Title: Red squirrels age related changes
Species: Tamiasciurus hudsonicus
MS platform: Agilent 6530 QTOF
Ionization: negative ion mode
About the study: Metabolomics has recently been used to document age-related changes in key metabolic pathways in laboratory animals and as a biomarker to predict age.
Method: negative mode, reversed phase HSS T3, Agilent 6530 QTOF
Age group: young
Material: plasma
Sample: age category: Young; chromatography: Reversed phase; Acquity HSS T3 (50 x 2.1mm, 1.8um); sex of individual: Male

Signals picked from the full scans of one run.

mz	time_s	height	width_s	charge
203.972	1742	1.1e3	32	-
909.550	1742	2.1e3	26	-
199.850	1743	1.1e3	31	-
747.518	1745	1.0e3	21	-
101.025	1747	2.8e3	22	-
184.907	1748	1.2e3	17	-
231.930	1749	1.0e3	34	-
283.264	1749	1.0e3	39	-
149.920	1750	1.1e3	4	-
289.922	1750	1.1e3	4	1
201.889	1751	1.3e3	4	-
192.928	1754	1.2e3	53	-
284.878	1754	1.3e3	9	-
149.918	1755	1.3e3	45	-
768.580	1755	1.2e3	8	1
102.943	1757	3.0e3	24	-
384.934	1759	1.0e3	37	-
201.888	1760	1.3e3	10	-
115.953	1760	1.2e3	79	-
289.918	1761	1.0e3	29	-
164.922	1763	1.9e3	43	-
284.878	1765	1.0e3	3	-
201.885	1766	1.2e3	7	-
137.895	1766	1.0e3	83	-
180.973	1767	1.1e3	29	-
200.857	1768	2.0e3	7	-
188.904	1769	1.1e3	4	-
207.923	1769	1.5e3	71	-
255.232	1769	1.1e3	33	-
284.876	1770	1.3e3	4	-
149.917	1771	1.4e3	19	-
694.636	1773	5.2e3	9	1
783.588	1773	1.4e3	9	-
242.943	1773	1.3e3	39	-
778.586	1774	1.3e3	8	1
184.904	1777	1.0e3	9	-
180.971	1778	1.1e3	6	-
207.925	1781	1.3e3	5	-
102.934	1783	3.1e3	4	-
102.954	1783	2.7e3	4	-
102.944	1785	2.7e3	18	-
203.886	1785	1.1e3	11	-
218.956	1793	1.2e3	10	-
249.845	1795	1.0e3	9	-
